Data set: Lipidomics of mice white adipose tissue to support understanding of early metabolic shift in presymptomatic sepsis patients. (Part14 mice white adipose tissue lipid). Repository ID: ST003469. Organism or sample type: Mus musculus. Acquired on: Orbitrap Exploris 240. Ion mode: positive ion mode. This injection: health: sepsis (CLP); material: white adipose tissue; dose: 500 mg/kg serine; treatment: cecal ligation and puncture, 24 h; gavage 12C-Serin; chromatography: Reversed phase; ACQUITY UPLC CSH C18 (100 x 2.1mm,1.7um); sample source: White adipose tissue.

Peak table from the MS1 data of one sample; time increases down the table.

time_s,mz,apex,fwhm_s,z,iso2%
795,1322.004,1.0e6,3,-,-
795,703.215,6.2e5,8,-,-
796,680.563,1.1e6,3,-,-
796,861.633,1.0e6,6,-,-
796,828.609,8.8e5,5,-,-
796,482.405,5.8e5,7,-,-
797,692.618,3.8e6,3,1,-
797,1105.170,1.5e6,3,1,-
797,803.592,1.3e6,5,-,-
797,758.115,1.1e6,5,-,-
797,852.626,1.1e6,6,-,-
797,1160.234,1.1e6,3,-,-
797,772.455,1.1e6,3,-,-
797,709.499,8.0e5,4,-,-
797,812.349,7.5e5,4,-,-
797,300.145,5.2e5,21,-,-
797,1049.202,1.8e6,10,1,-
797,785.580,1.3e6,4,-,-
797,790.583,1.3e6,5,-,-
797,758.628,1.3e6,3,-,-
797,915.676,1.0e6,3,-,-
797,1354.402,9.1e5,3,-,-
797,800.254,8.1e5,5,-,-
797,953.269,8.1e5,4,-,-
797,848.625,7.5e5,6,-,-
797,792.584,6.8e5,5,-,-
797,792.140,6.1e5,7,-,-
797,438.379,5.8e5,5,-,-
797,927.275,5.7e5,5,-,-
798,799.668,2.1e6,5,1,-
798,1297.345,2.1e6,3,1,81
798,1296.344,1.4e6,3,-,-
798,801.590,9.1e5,5,-,-
798,1255.281,8.6e5,12,-,-
798,780.685,8.4e5,4,-,-
798,696.650,7.7e5,3,-,-
798,707.522,6.7e5,5,-,-
798,1353.407,6.6e5,3,-,-
798,795.257,5.9e5,10,-,-
798,817.725,5.7e5,4,-,-
798,806.597,5.6e5,8,-,-
798,761.452,5.1e5,4,-,-
799,773.653,3.0e6,5,1,-
799,1028.283,1.2e6,5,-,-
799,1223.327,1.1e6,3,1,70
799,1015.265,1.1e6,8,-,-
799,772.571,8.0e5,4,-,-
799,859.631,7.8e5,4,-,-
799,877.644,6.9e5,5,-,-
799,368.425,6.5e5,19,-,-
799,804.969,6.3e5,5,-,-
799,779.019,6.1e5,5,-,-
799,857.635,5.9e5,8,-,-
799,797.031,5.7e5,3,-,-
799,816.485,5.6e5,5,-,-
799,927.488,5.5e5,3,-,-
799,890.652,5.2e5,3,-,-
799,822.821,4.7e5,3,-,-
799,821.106,4.1e5,6,-,-
799,792.340,3.9e5,5,-,-
799,1012.266,2.4e6,8,-,-
799,1222.326,9.2e5,3,-,-
799,768.566,6.8e5,4,-,-
799,788.577,6.7e5,8,-,-
799,821.356,6.2e5,4,-,-
799,812.599,6.0e5,4,3,-
799,806.710,5.7e5,3,-,-
799,762.563,5.3e5,7,-,-
799,785.917,4.1e5,4,-,-
800,819.603,1.2e6,4,-,-
800,775.571,7.7e5,5,-,-
800,831.695,7.0e5,5,-,-
800,739.552,5.4e5,17,-,-
800,814.599,5.3e5,6,-,-
800,962.316,5.1e5,6,-,-
800,769.457,4.9e5,4,-,-
800,577.480,4.8e5,3,-,-
800,872.266,4.7e5,3,-,-
800,813.684,4.3e5,3,-,-
800,1255.189,4.0e5,12,-,-
800,962.517,6.2e5,6,-,-
800,776.617,4.9e5,3,-,-
800,868.640,4.9e5,3,-,-
800,824.611,4.7e5,9,-,-
800,664.551,4.1e5,4,-,-
800,1198.884,3.9e5,3,-,-
801,985.531,6.2e5,6,-,-
801,783.800,6.1e5,5,-,-
801,796.088,5.4e5,6,-,-
801,775.909,5.1e5,5,-,-
801,808.149,4.7e5,3,-,-
801,788.802,4.4e5,4,-,-
801,803.260,3.6e5,7,-,-
801,1310.253,3.6e5,9,1,-
802,683.501,1.3e6,3,-,-
802,690.604,6.6e5,3,-,-
802,806.478,5.1e5,5,-,-
802,985.732,5.1e5,7,-,-
802,704.619,4.9e5,8,-,-
802,778.911,4.9e5,6,-,-
802,973.924,3.6e5,7,-,-
802,809.818,3.1e5,3,-,-
802,1256.187,6.1e5,10,1,-
802,834.117,6.0e5,8,-,-
802,605.585,5.7e5,3,-,-
802,824.280,4.5e5,7,-,-
802,1008.748,4.2e5,5,-,-
802,1254.190,3.9e5,10,-,-
802,644.597,3.8e5,3,-,-
802,848.515,3.2e5,10,-,-
803,893.300,1.4e6,4,1,43
803,892.298,1.4e6,5,-,-
803,964.301,8.9e5,3,1,-
803,936.268,7.1e5,3,1,-
803,826.610,5.0e5,5,-,-
803,950.287,4.4e5,3,-,-
803,787.026,4.4e5,5,-,-
803,1020.759,4.2e5,5,-,-
803,973.721,4.0e5,5,-,-
803,814.777,3.7e5,5,-,-
803,1313.249,3.1e5,8,-,-
803,704.212,3.0e5,12,-,-
804,565.567,3.1e6,5,1,-
804,638.656,2.3e6,5,1,-
804,1027.180,8.8e5,5,1,89
804,610.625,6.7e5,10,-,-
804,843.797,5.2e5,5,-,-
804,1270.938,4.8e5,5,-,-
804,776.233,4.5e5,13,-,-
804,1008.948,3.5e5,7,-,-
804,750.851,3.4e5,7,-,-
804,1285.699,3.1e5,5,-,-
804,598.541,2.3e6,4,1,-
804,603.496,2.1e6,5,1,-
804,1163.285,1.4e6,7,-,-
804,1133.275,7.8e5,5,-,-
804,1132.275,5.9e5,7,-,-
804,1256.680,5.0e5,4,2,-
804,563.504,4.8e5,3,-,-
804,1031.967,4.7e5,4,-,-
804,997.340,4.6e5,7,-,-
804,853.304,4.4e5,3,-,-
804,665.461,4.2e5,15,-,-
804,1020.355,4.1e5,7,-,-
804,587.549,4.0e5,4,-,-
804,733.981,3.9e5,5,-,-
804,1154.854,3.9e5,3,-,-
804,1241.917,3.8e5,7,-,-
804,640.588,3.8e5,6,-,-
804,624.641,3.6e5,5,-,-
804,1008.549,3.4e5,4,-,-
804,1032.168,3.2e5,5,-,-
804,1167.281,3.2e5,4,-,-
804,843.963,3.2e5,5,-,-
804,862.977,3.0e5,3,-,-
805,758.222,3.2e6,4,1,63
805,1086.250,3.0e6,5,1,99
805,802.632,2.4e6,5,1,-
805,1139.254,2.3e6,6,1,15
805,1050.153,2.1e6,5,1,59
805,1049.155,1.7e6,5,-,-
805,1065.133,1.3e6,5,1,87
805,829.679,1.0e6,5,1,-
805,619.470,5.2e5,4,-,-
805,1180.296,4.4e5,7,-,-
805,863.140,4.3e5,7,-,-
805,648.556,4.2e5,3,-,-
805,1256.429,3.8e5,7,-,-
805,1071.218,3.1e5,5,-,-
805,304.300,3.0e5,9,-,-
805,746.563,2.9e5,3,-,-
806,780.590,9.2e5,5,1,-
806,804.593,9.0e5,5,1,-
806,748.621,7.6e5,5,-,-
806,937.127,4.9e5,3,-,-
806,938.127,4.7e5,5,1,-
806,794.312,4.0e5,7,-,-
806,882.325,3.9e5,4,-,-
806,804.487,3.5e5,14,-,-
806,1043.574,3.4e5,6,-,-
806,526.431,3.3e5,13,-,-
806,853.137,2.9e5,9,3,-
806,667.527,2.6e6,5,1,-
806,800.269,5.9e5,3,1,-
806,821.650,4.4e5,2,-,-
806,872.647,4.2e5,7,-,-
806,1150.312,4.1e5,4,-,-
806,863.312,3.8e5,3,-,-
806,1329.224,3.0e5,5,-,-
806,512.416,2.9e5,14,-,-
806,1067.394,2.8e5,3,-,-
807,818.195,6.2e5,3,-,-
807,684.505,5.6e5,8,-,-
807,819.193,5.4e5,3,1,-
807,758.999,4.7e5,5,-,-
807,1236.261,4.4e5,12,-,-
807,952.300,4.3e5,3,-,-
807,1344.238,3.4e5,11,-,-
808,629.512,3.9e6,5,1,10
808,645.486,1.6e6,4,1,-
